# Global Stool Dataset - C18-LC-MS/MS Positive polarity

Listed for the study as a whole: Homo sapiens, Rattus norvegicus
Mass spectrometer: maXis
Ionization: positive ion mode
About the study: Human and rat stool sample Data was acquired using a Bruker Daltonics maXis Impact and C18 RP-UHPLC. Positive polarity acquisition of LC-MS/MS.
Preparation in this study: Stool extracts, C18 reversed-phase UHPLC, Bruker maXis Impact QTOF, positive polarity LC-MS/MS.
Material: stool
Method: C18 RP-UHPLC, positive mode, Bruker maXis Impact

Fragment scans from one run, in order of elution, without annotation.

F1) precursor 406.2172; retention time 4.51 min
406.2176 (100), 180.0996 (66), 206.1167 (52), 166.0863 (31), 403.7136 (31), 138.0896 (25), 207.1173 (25), 148.0733 (24), 124.0750 (24), 279.1375 (19), 155.0733 (19), 365.1786 (18), 177.1084 (18), 232.1068 (18), 197.1312 (17), 171.1143 (16), 234.1079 (16), 133.0839 (16)

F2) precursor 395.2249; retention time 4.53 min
180.1017 (100), 181.1051 (18), 124.0755 (15), 303.1694 (14), 271.1194 (9), 254.1869 (8), 304.1723 (6), 120.0815 (5), 209.1665 (5), 181.0551 (5), 141.1025 (4), 273.1251 (4), 138.0914 (4)

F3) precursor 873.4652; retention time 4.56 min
873.4659 (100), 177.1125 (2), 180.1037 (2), 303.1664 (2), 175.1209 (1), 307.1789 (1), 166.0827 (1), 213.0842 (1), 304.1710 (1), 440.2020 (1), 262.1409 (1), 173.0819 (1), 339.1667 (1), 641.2285 (1), 272.1371 (1), 486.1249 (1), 715.3699 (1), 577.7212 (1)

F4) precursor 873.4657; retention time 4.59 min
873.4675 (100), 303.1683 (8), 530.1951 (8), 133.0862 (7), 180.1005 (6), 280.1103 (5), 304.1760 (4), 262.1377 (4), 291.1623 (4), 134.0874 (4), 268.2262 (4), 358.1674 (4), 213.1232 (4), 279.1306 (4), 345.1385 (4), 231.0939 (4), 602.2711 (3), 703.6001 (3)

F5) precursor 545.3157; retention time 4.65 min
133.0860 (100), 180.1016 (100), 227.1018 (92), 166.0829 (85), 155.0695 (83), 200.1382 (80), 177.1118 (79), 155.1182 (73), 421.2060 (68), 129.1031 (67), 228.1337 (60), 138.0913 (44), 543.2800 (44), 216.1342 (40), 418.2033 (40), 111.0440 (38), 343.1658 (38), 420.2140 (38)

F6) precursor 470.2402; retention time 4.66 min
470.2402 (100), 180.0999 (30), 347.1721 (21), 467.2274 (13), 393.2061 (11), 166.0856 (10), 467.7336 (9), 345.1414 (8), 201.1258 (7), 284.1462 (7), 173.1293 (7), 343.1553 (7), 435.2168 (7), 305.1583 (7), 346.1577 (6), 258.1340 (6), 168.0881 (6), 445.7236 (6)

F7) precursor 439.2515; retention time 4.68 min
180.1012 (100), 124.0762 (57), 133.0851 (45), 136.0729 (39), 259.1167 (30), 437.2346 (30), 120.0794 (26), 110.0720 (25), 177.1107 (24), 144.0742 (22), 156.0726 (21), 312.1375 (21), 138.0889 (21), 102.0650 (20), 204.1018 (20), 166.0875 (17), 303.1686 (17), 164.0691 (17)

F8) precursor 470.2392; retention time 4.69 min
346.1612 (100), 470.2406 (32), 347.1652 (25), 301.1638 (24), 180.1006 (23), 345.1539 (20), 156.0751 (20), 110.0718 (19), 256.1059 (16), 287.1503 (13), 302.1692 (12), 124.0731 (12), 467.7426 (11), 166.0838 (11), 303.1644 (9), 467.2286 (9), 164.0702 (9), 133.0869 (9)

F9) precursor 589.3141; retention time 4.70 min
589.3100 (100), 586.8033 (27), 586.3029 (24), 587.3036 (15), 133.0845 (10), 180.1005 (9), 437.2342 (9), 587.8038 (8), 393.2094 (7), 349.1823 (7), 261.1270 (6), 305.1599 (6), 564.2927 (5), 287.1455 (5), 481.2604 (4), 303.1675 (4), 155.0715 (4), 564.7933 (4)

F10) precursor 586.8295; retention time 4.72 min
437.2340 (100), 180.1009 (92), 393.2115 (82), 481.2592 (73), 133.0865 (70), 261.1293 (65), 233.0701 (57), 564.2901 (52), 375.2014 (48), 349.1845 (48), 287.1478 (47), 217.1024 (43), 438.2328 (43), 564.7937 (41), 303.1687 (39), 305.1586 (39), 566.2919 (38), 155.0713 (37)

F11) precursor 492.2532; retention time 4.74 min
492.2530 (100), 180.1000 (28), 206.0806 (18), 208.0962 (16), 166.0849 (13), 489.2489 (13), 120.0787 (10), 435.2156 (9), 349.1833 (8), 249.1149 (7), 130.0849 (7), 366.1495 (7), 437.2322 (6), 490.2433 (6), 124.0748 (6), 321.1371 (6), 162.0909 (6), 251.1047 (6)

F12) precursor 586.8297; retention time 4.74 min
133.0854 (100), 177.1112 (62), 180.1024 (38), 305.1567 (38), 155.0694 (28), 349.1802 (28), 393.2090 (27), 243.1219 (27), 261.1293 (26), 199.0964 (25), 111.0426 (22), 166.0878 (22), 137.0601 (21), 175.0937 (20), 481.2583 (19), 181.1014 (19), 287.1483 (18), 303.1710 (18)

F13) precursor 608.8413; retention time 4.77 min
343.1638 (100), 344.1689 (30), 607.3108 (21), 133.0859 (14), 437.2343 (11), 465.2245 (11), 177.1104 (9), 180.1017 (9), 345.1699 (9), 393.2077 (9), 464.2153 (8), 481.2632 (8), 349.1826 (8), 482.2287 (7), 466.2283 (7), 586.2988 (6), 217.1033 (6), 261.1306 (6)

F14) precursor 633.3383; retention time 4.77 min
633.3369 (100), 631.3289 (18), 180.1003 (17), 133.0868 (17), 630.8300 (13), 437.2351 (12), 393.2067 (11), 177.1121 (11), 166.0871 (10), 481.2615 (10), 630.3283 (10), 261.1317 (8), 349.1862 (7), 303.1704 (7), 304.1655 (7), 343.1622 (7), 608.3110 (6), 181.1040 (6)

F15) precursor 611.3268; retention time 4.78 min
611.3256 (100), 608.8165 (35), 608.3141 (31), 609.3187 (22), 344.1686 (19), 343.1646 (18), 133.0852 (10), 437.2340 (9), 180.0995 (8), 177.1111 (8), 261.1300 (7), 305.1558 (7), 393.2093 (7), 243.1208 (6), 349.1837 (6), 609.8124 (6), 124.0750 (5), 287.1479 (5)

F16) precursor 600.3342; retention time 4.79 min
393.2076 (100), 180.1017 (86), 437.2342 (66), 349.1823 (64), 133.0870 (57), 481.2626 (49), 166.0853 (43), 305.1553 (40), 261.1308 (35), 375.1231 (29), 243.1207 (25), 177.1116 (25), 155.0694 (24), 303.1663 (22), 525.2858 (22), 194.0800 (18), 111.0435 (17), 547.2725 (17)

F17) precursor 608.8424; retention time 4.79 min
343.1647 (100), 344.1688 (23), 607.3130 (20), 180.0994 (9), 464.2156 (9), 133.0849 (9), 437.2352 (8), 393.2083 (8), 349.1805 (6), 467.2377 (6), 482.2312 (6), 481.2619 (6), 465.2224 (5), 589.2952 (5), 166.0854 (5), 466.2311 (5), 287.1442 (4), 315.1668 (4)

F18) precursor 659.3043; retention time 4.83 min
341.1467 (100), 342.1507 (21), 655.8522 (19), 217.0714 (17), 301.1534 (12), 429.1614 (11), 656.8502 (10), 656.3501 (8), 166.0872 (7), 303.1338 (7), 657.3127 (6), 343.1532 (6), 497.2153 (6), 447.1772 (6), 303.1701 (6), 180.1030 (6), 136.0751 (5), 257.1234 (5)

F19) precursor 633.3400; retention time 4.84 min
343.1647 (100), 633.3380 (79), 630.8313 (18), 630.3301 (16), 344.1682 (15), 631.3342 (10), 133.0852 (9), 510.2213 (6), 466.2324 (6), 261.1308 (5), 180.1012 (5), 511.2254 (5), 467.2382 (5), 305.1565 (5), 437.2356 (5), 177.1118 (4), 349.1837 (4), 393.2085 (4)

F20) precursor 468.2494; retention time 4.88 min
344.1730 (100), 285.1595 (20), 343.1642 (20), 345.1765 (18), 468.2489 (9)

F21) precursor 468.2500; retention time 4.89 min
344.1734 (100), 345.1762 (22), 285.1600 (20), 343.1653 (17), 468.2491 (9), 286.1632 (4), 271.1433 (4)

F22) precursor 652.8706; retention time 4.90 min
133.0858 (100), 177.1120 (62), 437.2338 (59), 481.2612 (48), 393.2103 (42), 180.1022 (41), 305.1543 (40), 525.2874 (33), 349.1841 (32), 261.1310 (31), 155.0694 (30), 217.1064 (30), 303.1354 (30), 303.1672 (25), 199.0942 (24), 243.1231 (20), 569.3173 (20), 239.1487 (20)

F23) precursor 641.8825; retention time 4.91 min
497.2160 (100), 133.0859 (85), 498.2149 (74), 454.1961 (69), 359.1601 (64), 481.2610 (56), 437.2346 (55), 357.1404 (54), 180.1006 (53), 177.1121 (51), 393.2076 (50), 525.2882 (42), 441.1870 (40), 360.1619 (36), 217.1052 (34), 440.1819 (32), 344.1703 (30), 303.1691 (28)

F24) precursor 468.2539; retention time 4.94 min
344.1765 (100), 345.1783 (26), 343.1674 (19), 468.2520 (10), 285.1613 (6), 271.1458 (6)

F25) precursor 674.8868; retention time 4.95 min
133.0863 (100), 177.1125 (78), 481.2616 (68), 437.2376 (56), 393.2129 (54), 349.1850 (51), 525.2910 (47), 305.1571 (45), 261.1311 (40), 175.0968 (27), 180.1015 (26), 331.1741 (23), 287.1468 (23), 155.0709 (22), 653.3500 (22), 137.0601 (22), 277.0984 (21), 482.2664 (21)

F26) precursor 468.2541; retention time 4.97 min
344.1768 (100), 345.1795 (21), 343.1681 (17), 285.1626 (14), 468.2527 (8), 271.1462 (5)

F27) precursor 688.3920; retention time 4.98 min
133.0867 (100), 177.1140 (58), 437.2372 (57), 261.1326 (55), 349.1851 (55), 481.2645 (42), 393.2115 (39), 305.1573 (39), 525.2940 (30), 217.1066 (27), 331.1763 (25), 180.1005 (24), 569.3211 (22), 199.1005 (22), 341.1499 (20), 373.1776 (20), 111.0448 (19), 287.1516 (18)

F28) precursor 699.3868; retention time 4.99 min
699.3843 (100), 696.3751 (23), 696.8759 (17), 133.0868 (13), 697.3790 (12), 437.2384 (7), 393.2125 (7), 525.2906 (7), 177.1126 (6), 305.1605 (5), 481.2657 (5), 349.1855 (4), 697.8860 (3), 180.1021 (3), 261.1310 (3), 569.3204 (2), 482.2679 (2), 243.1239 (2)

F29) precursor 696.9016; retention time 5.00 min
133.0870 (100), 177.1136 (63), 525.2896 (62), 437.2371 (60), 481.2639 (57), 393.2130 (51), 349.1844 (51), 261.1324 (49), 217.1061 (35), 305.1595 (33), 180.1012 (25), 419.2277 (23), 569.3190 (22), 166.0875 (20), 287.1492 (20), 243.1241 (19), 111.0434 (17), 482.2657 (17)

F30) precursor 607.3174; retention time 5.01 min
359.1632 (100), 358.1553 (27), 360.1663 (20), 482.2325 (18), 465.2269 (15), 464.2219 (13), 466.2355 (8), 483.2390 (8), 343.1679 (7), 330.1606 (4), 331.1669 (4), 589.3069 (4)

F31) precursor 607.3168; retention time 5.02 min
359.1622 (100), 358.1539 (24), 360.1646 (22), 482.2313 (14), 464.2220 (14), 465.2279 (11), 466.2329 (8), 483.2355 (8), 343.1680 (7), 331.1667 (7), 589.3046 (5), 330.1574 (4)

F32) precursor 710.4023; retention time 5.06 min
133.0859 (100), 481.2626 (66), 525.2872 (51), 177.1120 (50), 437.2354 (42), 305.1575 (39), 393.2103 (39), 261.1297 (32), 180.0999 (28), 217.1033 (26), 569.3176 (25), 287.1468 (25), 349.1846 (25), 482.2678 (21), 155.0710 (21), 526.2905 (20), 331.1751 (19), 614.3470 (19)

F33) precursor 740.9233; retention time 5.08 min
133.0851 (100), 177.1121 (46), 525.2888 (33), 481.2585 (32), 305.1563 (29), 437.2387 (27), 393.2095 (27), 349.1849 (19), 261.1307 (18), 569.3083 (17), 155.0715 (15), 243.1185 (14), 217.1043 (13), 287.1469 (13), 331.1729 (12), 144.0768 (12), 303.1723 (12), 526.2886 (11)

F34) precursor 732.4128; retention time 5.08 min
133.0866 (100), 177.1115 (51), 481.2600 (39), 437.2354 (38), 393.2079 (32), 525.2911 (27), 261.1299 (24), 349.1819 (23), 155.0680 (22), 166.0875 (20), 305.1591 (20), 438.2397 (20), 111.0449 (18), 283.1752 (18), 287.1483 (18), 569.3115 (17), 199.0959 (15), 134.0908 (13)

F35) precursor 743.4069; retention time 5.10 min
743.4040 (100), 740.3943 (16), 740.8958 (15), 133.0852 (13), 741.3985 (9), 177.1118 (8), 481.2613 (8), 437.2356 (7), 525.2883 (6), 393.2090 (5), 305.1558 (4), 349.1812 (4), 569.3149 (4), 261.1321 (3), 613.3356 (3), 331.1729 (3), 180.1002 (3), 287.1453 (3)

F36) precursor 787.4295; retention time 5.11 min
787.4312 (100), 133.0851 (18), 784.9285 (15), 468.2454 (15), 784.4219 (14), 349.1855 (12), 481.2603 (11), 437.2363 (11), 180.1012 (10), 393.2079 (10), 525.2823 (9), 785.4201 (9), 177.1114 (8), 305.1552 (8), 569.3178 (8), 243.1229 (5), 613.3402 (5), 344.1740 (5)

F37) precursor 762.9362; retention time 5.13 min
133.0855 (100), 481.2603 (52), 177.1117 (51), 525.2862 (43), 437.2332 (34), 393.2094 (27), 305.1577 (26), 261.1299 (26), 349.1814 (24), 569.3131 (22), 287.1468 (19), 131.0683 (18), 331.1696 (17), 111.0453 (16), 217.1017 (14), 609.3129 (14), 155.0696 (14), 482.2652 (13)

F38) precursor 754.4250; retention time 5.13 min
133.0857 (100), 177.1117 (59), 481.2612 (59), 349.1811 (48), 437.2364 (40), 525.2880 (39), 305.1568 (37), 393.2105 (36), 569.3137 (28), 243.1214 (27), 131.0708 (26), 180.1014 (25), 166.0857 (22), 217.1040 (21), 137.0606 (20), 155.0713 (18), 287.1476 (18), 419.2253 (18)

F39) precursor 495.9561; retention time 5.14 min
133.0849 (100), 177.1110 (65), 259.0950 (59), 180.1003 (58), 137.0580 (57), 91.0484 (51), 175.0741 (39), 184.0750 (30), 311.1375 (29), 343.1644 (29), 481.2592 (29), 124.0747 (29), 155.0722 (28), 464.2122 (27), 111.0440 (27), 163.0726 (25), 303.1690 (25), 152.0691 (22)

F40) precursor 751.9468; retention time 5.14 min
133.0864 (100), 481.2608 (56), 393.2110 (48), 437.2346 (48), 177.1117 (44), 525.2860 (39), 261.1304 (37), 349.1830 (33), 569.3160 (27), 331.1754 (27), 155.0691 (25), 305.1545 (20), 303.1708 (19), 131.0699 (19), 657.3712 (19), 375.2011 (18), 613.3376 (18), 113.0577 (18)

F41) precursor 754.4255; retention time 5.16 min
133.0853 (100), 177.1112 (71), 349.1819 (45), 481.2613 (44), 525.2892 (37), 393.2089 (25), 569.3132 (23), 437.2351 (22), 166.0871 (20), 137.0578 (20), 305.1573 (20), 482.2623 (19), 175.0961 (19), 131.0680 (18), 375.1964 (18), 144.0765 (17), 287.1468 (17), 155.0719 (16)

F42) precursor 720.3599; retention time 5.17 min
472.2072 (100), 720.3582 (45), 473.2104 (34), 595.2754 (10), 133.0852 (8), 596.2820 (7), 180.1004 (6), 474.2096 (6)

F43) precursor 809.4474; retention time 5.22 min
809.4426 (100), 806.9339 (16), 133.0862 (14), 806.4365 (12), 177.1125 (12), 437.2338 (10), 481.2620 (8), 569.3098 (8), 525.2883 (8), 807.4355 (8), 393.2080 (7), 349.1834 (5), 305.1531 (5), 613.3357 (4), 134.0896 (4), 419.2241 (4), 166.0872 (3), 375.1974 (3)

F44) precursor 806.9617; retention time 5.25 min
133.0856 (100), 481.2616 (42), 177.1120 (38), 437.2362 (36), 305.1574 (33), 525.2894 (31), 569.3148 (30), 613.3359 (22), 303.1688 (19), 155.0693 (18), 180.1003 (17), 393.2080 (17), 221.1379 (15), 243.1214 (15), 463.2478 (14), 482.2680 (13), 349.1815 (13), 131.0708 (13)

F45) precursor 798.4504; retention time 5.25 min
133.0854 (100), 481.2580 (50), 437.2349 (37), 177.1115 (33), 349.1820 (27), 569.3130 (24), 155.0694 (23), 591.3137 (20), 180.1001 (20), 526.2887 (18), 657.3704 (18), 305.1602 (18), 303.1674 (16), 613.3367 (16), 343.1633 (16), 592.3204 (15), 525.2849 (15), 175.0974 (15)

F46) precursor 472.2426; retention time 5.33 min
180.1016 (100), 347.1590 (20), 303.1699 (15), 181.1046 (14), 168.0660 (10), 124.0743 (5), 304.1701 (4)

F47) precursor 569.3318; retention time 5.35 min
133.0853 (100), 180.1001 (68), 177.1108 (59), 343.1653 (49), 111.0431 (34), 181.1009 (34), 91.0457 (29), 444.1693 (29), 155.0698 (27), 229.1638 (26), 199.1009 (26), 95.0478 (24), 447.1198 (20), 481.2639 (17), 443.0964 (16), 187.1070 (16), 161.1313 (16), 304.1298 (16)

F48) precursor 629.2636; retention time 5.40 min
506.1951 (100), 343.1631 (98), 629.2671 (88), 180.1001 (80), 133.0853 (75), 166.0856 (58), 381.1128 (57), 399.1200 (55), 344.1692 (48), 591.3144 (44), 525.2861 (43), 303.1708 (33), 177.1093 (30), 453.1930 (29), 507.2019 (28), 137.0577 (27), 524.2198 (26), 400.1297 (26)

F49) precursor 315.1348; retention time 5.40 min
211.0732 (100), 253.0838 (99), 271.1422 (37), 126.0905 (32), 212.0792 (28), 212.1462 (27), 137.0840 (25), 299.1312 (23), 313.1947 (22), 254.0900 (22), 223.1199 (21), 124.0769 (21), 125.0848 (20), 255.0892 (19), 180.1010 (18), 286.0629 (15), 205.1013 (15), 131.0712 (14)

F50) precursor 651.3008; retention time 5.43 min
180.1012 (100), 303.1674 (51), 166.0852 (16), 343.1641 (15), 347.1257 (14), 304.1730 (13), 181.1045 (13), 133.0853 (12), 349.1346 (12), 525.2763 (11), 221.1341 (10), 274.0946 (10), 569.3162 (9), 316.0974 (9), 481.2596 (9), 344.1648 (8), 634.2991 (8), 648.6799 (8)

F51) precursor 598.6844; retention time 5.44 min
345.1743 (100), 346.1781 (74), 470.2611 (43), 595.3417 (37), 133.0852 (36), 343.1652 (33), 344.1691 (33), 180.1025 (30), 166.0869 (30), 471.2676 (29), 347.1823 (26), 177.1115 (22), 596.3458 (22), 181.1013 (14), 393.2082 (14), 303.1677 (14), 469.2511 (13), 472.2606 (13)

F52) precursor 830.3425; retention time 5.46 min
180.1013 (100), 303.1688 (69), 304.1737 (16), 403.0920 (14), 181.1044 (13), 528.1777 (10), 301.1496 (9), 166.0897 (8), 124.0756 (6), 241.1359 (5), 370.1330 (5), 343.1649 (5), 553.2437 (5), 529.1806 (5), 301.1171 (5), 467.2414 (5), 481.2731 (5), 471.3148 (5)

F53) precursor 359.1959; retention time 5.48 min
234.1115 (100), 174.0895 (31), 206.1162 (20), 192.0999 (15), 235.1141 (14), 146.0970 (10), 180.0989 (10), 188.1053 (9), 166.0859 (7), 219.0899 (7), 236.1263 (7), 148.0742 (6), 161.0834 (6), 175.0956 (6), 134.0961 (5), 160.1100 (5), 179.0886 (5), 220.0970 (4)

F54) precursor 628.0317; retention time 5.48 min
133.0850 (100), 180.1008 (96), 177.1128 (44), 166.0868 (43), 301.1565 (40), 343.1617 (40), 303.1659 (35), 525.2914 (30), 124.0796 (30), 182.0785 (26), 195.1197 (25), 626.2616 (25), 467.2327 (23), 199.0979 (23), 344.1726 (22), 302.1508 (21), 305.1584 (21), 569.3127 (21)

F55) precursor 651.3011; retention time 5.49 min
180.1020 (100), 303.1707 (46), 345.1440 (34), 304.1711 (20), 181.1042 (14), 166.0870 (13), 133.0885 (13), 301.1507 (12), 525.2869 (11), 346.1446 (10), 343.1628 (9), 613.3405 (9), 177.1087 (8), 130.0872 (8), 331.1742 (8), 569.3120 (7), 208.0948 (7), 637.3029 (7)

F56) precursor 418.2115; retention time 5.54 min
294.1348 (100), 180.1007 (45), 124.0753 (29), 166.0851 (27), 295.1390 (27), 403.0932 (19), 120.0797 (18), 292.1172 (18), 181.1051 (13), 343.1656 (12), 404.1021 (12), 138.0897 (11), 203.1061 (10), 385.0861 (10), 357.1011 (9), 290.1013 (9), 386.0941 (9), 235.1263 (9)

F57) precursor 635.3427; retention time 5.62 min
387.1909 (100), 464.2175 (34), 465.2230 (32), 388.1939 (26), 343.1656 (24), 589.3039 (23), 466.2284 (23), 510.2624 (14), 301.1525 (12), 389.1511 (11), 166.0854 (11), 421.2338 (11), 180.1024 (10), 348.2042 (10), 303.1690 (9), 346.1885 (8), 467.2359 (8), 386.1833 (8)

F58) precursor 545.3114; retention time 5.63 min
421.2348 (100), 297.1591 (36), 422.2379 (30), 271.1440 (29), 545.3101 (28), 420.2267 (27), 406.2101 (20), 298.1652 (17), 419.2177 (8), 272.1477 (6), 423.2404 (6), 405.2016 (4), 180.1016 (4)

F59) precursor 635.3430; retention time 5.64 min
387.1910 (100), 464.2171 (38), 465.2240 (35), 180.1015 (28), 589.2996 (26), 343.1647 (25), 466.2303 (20), 388.1910 (17), 303.1699 (17), 211.1432 (16), 299.1367 (15), 510.2621 (14), 344.1646 (11), 301.1514 (10), 357.1437 (10), 390.1588 (10), 257.1457 (10), 358.1508 (10)

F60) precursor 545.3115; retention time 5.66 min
421.2356 (100), 297.1591 (40), 271.1435 (36), 422.2371 (34), 545.3120 (27), 420.2259 (25), 298.1665 (22), 406.2106 (21), 180.1024 (8), 419.2197 (8), 272.1470 (8), 423.2437 (7), 407.2153 (6), 343.1674 (4), 166.0860 (4)

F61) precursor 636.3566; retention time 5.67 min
387.1902 (100), 211.1437 (49), 464.2181 (38), 465.2235 (35), 388.1919 (31), 187.1449 (28), 239.1387 (22), 466.2292 (21), 166.0854 (20), 589.3041 (19), 510.2628 (19), 257.1510 (17), 343.1624 (15), 301.1547 (15), 180.1021 (14), 357.1460 (14), 467.2377 (13), 511.2621 (13)

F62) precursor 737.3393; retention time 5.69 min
250.1067 (100), 343.1641 (54), 180.1014 (40), 303.1669 (32), 591.3158 (30), 321.1086 (23), 447.1760 (20), 469.1569 (20), 301.1495 (19), 344.1654 (19), 251.1086 (18), 232.0937 (16), 425.1718 (16), 166.0858 (15), 322.0881 (14), 446.1938 (14), 576.2325 (14), 467.2397 (13)

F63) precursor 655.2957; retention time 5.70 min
301.1552 (100), 429.1611 (56), 180.1017 (55), 345.1449 (48), 333.1119 (44), 303.1725 (40), 655.2937 (37), 303.1339 (37), 530.2436 (34), 287.1424 (32), 534.2438 (31), 124.0770 (30), 193.1353 (29), 410.2033 (29), 513.2124 (25), 285.1231 (25), 431.1783 (24), 181.1076 (24)

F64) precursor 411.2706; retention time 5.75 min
411.2711 (100), 288.1240 (42), 124.0781 (40), 343.1630 (36), 166.0865 (35), 180.1009 (32), 351.2530 (32), 344.1662 (29), 290.1556 (21), 268.1373 (20), 287.1380 (20), 167.0856 (19), 239.1737 (19), 397.1658 (19), 106.0664 (19), 161.1313 (18), 409.2136 (18), 126.0918 (18)

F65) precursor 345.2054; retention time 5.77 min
180.1004 (100), 246.1254 (57), 124.0754 (43), 238.0379 (36), 166.0837 (26), 241.1637 (22), 179.0892 (22), 225.0958 (21), 188.0753 (20), 220.0293 (19), 301.1593 (19), 106.0657 (19), 211.1204 (19), 174.0199 (18), 226.0452 (18), 110.0976 (18), 225.1227 (16), 270.1990 (16)

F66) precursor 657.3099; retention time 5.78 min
301.1531 (100), 180.1017 (95), 345.1443 (74), 303.1672 (65), 468.2154 (61), 303.1295 (59), 472.1935 (52), 445.1653 (49), 450.2020 (47), 124.0771 (45), 655.2884 (45), 343.1655 (44), 429.1712 (42), 192.1025 (42), 299.1397 (40), 164.0703 (40), 530.2432 (39), 514.2139 (37)

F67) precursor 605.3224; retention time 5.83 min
180.1013 (100), 303.1696 (49), 357.1795 (30), 301.1523 (9), 358.1827 (8), 164.0706 (6), 315.1324 (6), 124.0754 (5), 317.1474 (5), 464.2174 (5), 605.3287 (5), 166.0849 (4), 182.0816 (4)

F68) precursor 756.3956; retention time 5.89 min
508.2439 (100), 756.3940 (92), 509.2492 (29), 180.1017 (18), 510.2499 (13), 632.3193 (12), 303.1696 (10), 343.1710 (8), 301.1532 (8), 166.0847 (7), 630.2544 (7), 633.3325 (6), 464.2108 (6), 349.1893 (5), 467.2350 (5), 434.2169 (5), 289.1814 (5), 601.2643 (5)

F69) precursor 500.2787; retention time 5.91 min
500.2805 (100), 380.3299 (91), 381.3351 (34), 345.1426 (15), 180.1008 (15), 363.1541 (7), 343.1621 (7), 166.0853 (7), 346.1511 (6), 138.0912 (6), 399.3410 (5), 289.1503 (4), 303.1725 (4), 382.3372 (4), 124.0755 (4)

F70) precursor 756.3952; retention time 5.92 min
508.2431 (100), 756.3950 (70), 509.2455 (34), 180.0998 (19), 510.2522 (15), 303.1661 (10), 343.1655 (9), 466.2316 (9), 632.3187 (9), 633.3260 (8), 465.2194 (8), 587.2846 (7), 754.3864 (6), 304.1810 (6), 181.1066 (6), 328.1616 (6), 272.1271 (5), 631.3035 (5)

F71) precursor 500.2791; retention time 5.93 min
380.3302 (100), 500.2794 (99), 345.1442 (39), 180.1012 (32), 381.3333 (29), 363.1534 (15), 343.1613 (9), 166.0870 (8), 293.2094 (7), 169.0933 (7), 346.1457 (7), 301.1493 (6), 239.1195 (6), 182.0662 (5), 167.0839 (5), 215.0996 (5), 497.3119 (5), 344.1677 (5)

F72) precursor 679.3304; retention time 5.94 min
192.1017 (100), 301.1536 (88), 166.0869 (45), 343.1650 (36), 180.1006 (25), 264.0851 (21), 204.1007 (20), 554.2003 (20), 303.1661 (20), 389.1691 (20), 429.1631 (18), 357.1810 (18), 302.1580 (17), 554.2520 (16), 124.0753 (13), 193.1058 (13), 317.1870 (13), 327.1658 (13)

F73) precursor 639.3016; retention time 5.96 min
301.1541 (100), 429.1667 (61), 329.1487 (25), 431.1787 (23), 302.1569 (21), 516.2341 (18), 303.1688 (17), 289.1529 (17), 430.1675 (16), 639.2975 (13), 180.1023 (13), 388.1945 (12), 498.2179 (12), 303.1331 (12), 432.1913 (11), 333.1456 (11), 387.1847 (11), 591.3193 (9)

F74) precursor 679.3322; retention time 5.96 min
192.1022 (100), 301.1536 (62), 264.0856 (49), 166.0858 (34), 343.1648 (34), 193.1050 (32), 389.1718 (30), 180.1030 (28), 429.1664 (23), 303.1704 (23), 204.1007 (23), 317.1863 (22), 248.0922 (21), 302.1564 (20), 327.1717 (20), 492.2488 (19), 344.1652 (18), 266.1017 (18)
